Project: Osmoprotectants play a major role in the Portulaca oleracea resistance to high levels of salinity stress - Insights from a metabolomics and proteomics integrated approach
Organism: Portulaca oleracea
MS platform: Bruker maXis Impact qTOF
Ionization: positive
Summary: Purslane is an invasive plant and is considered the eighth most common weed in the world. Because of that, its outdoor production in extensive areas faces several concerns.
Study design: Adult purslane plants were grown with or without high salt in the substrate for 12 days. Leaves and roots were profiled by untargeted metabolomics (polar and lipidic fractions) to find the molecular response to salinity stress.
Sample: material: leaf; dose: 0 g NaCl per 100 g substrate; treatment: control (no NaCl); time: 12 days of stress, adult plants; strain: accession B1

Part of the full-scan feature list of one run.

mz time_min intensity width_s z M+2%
681.164 6.64 8.5e2 10 - -
959.968 6.64 8.0e2 3 - -
297.880 6.64 1.4e3 4 - -
429.399 6.64 1.0e3 4 - -
397.273 6.64 9.4e2 22 - -
511.392 6.64 9.3e2 7 - -
913.329 6.64 9.2e2 3 - -
960.525 6.64 8.0e2 3 - -
839.102 6.64 7.8e2 5 - -
500.521 6.65 1.4e3 12 - -
664.467 6.65 1.0e3 22 - -
874.639 6.65 9.5e2 18 - -
299.162 6.65 8.7e2 4 - -
541.464 6.65 8.2e2 5 - -
518.533 6.66 1.0e3 8 - -
1041.749 6.66 9.7e2 9 - -
496.423 6.66 8.9e2 4 - -
484.498 6.67 1.8e3 11 - -
495.417 6.67 7.8e2 5 - -
468.391 6.68 1.1e3 23 - -
322.917 6.68 7.9e2 9 - -
1070.773 6.69 8.2e2 13 - -
952.696 6.69 9.7e2 18 - -
446.439 6.69 9.1e2 4 - -
449.375 6.70 1.4e3 8 - -
855.959 6.70 1.1e3 27 - -
786.669 6.70 9.9e2 14 - -
345.141 6.70 8.2e2 4 - -
526.434 6.71 9.7e2 5 - -
868.125 6.71 9.7e2 26 - -
467.387 6.71 9.0e2 4 - -
954.688 6.71 8.9e2 12 2 -
444.422 6.72 1.6e3 11 - -
875.306 6.72 1.2e3 37 - -
893.983 6.72 9.6e2 10 - -
371.103 6.72 8.8e2 12 - -
445.426 6.72 8.6e2 2 - -
816.594 6.73 8.3e2 3 - -
1013.731 6.73 8.3e2 8 - -
781.064 6.74 8.2e2 5 - -
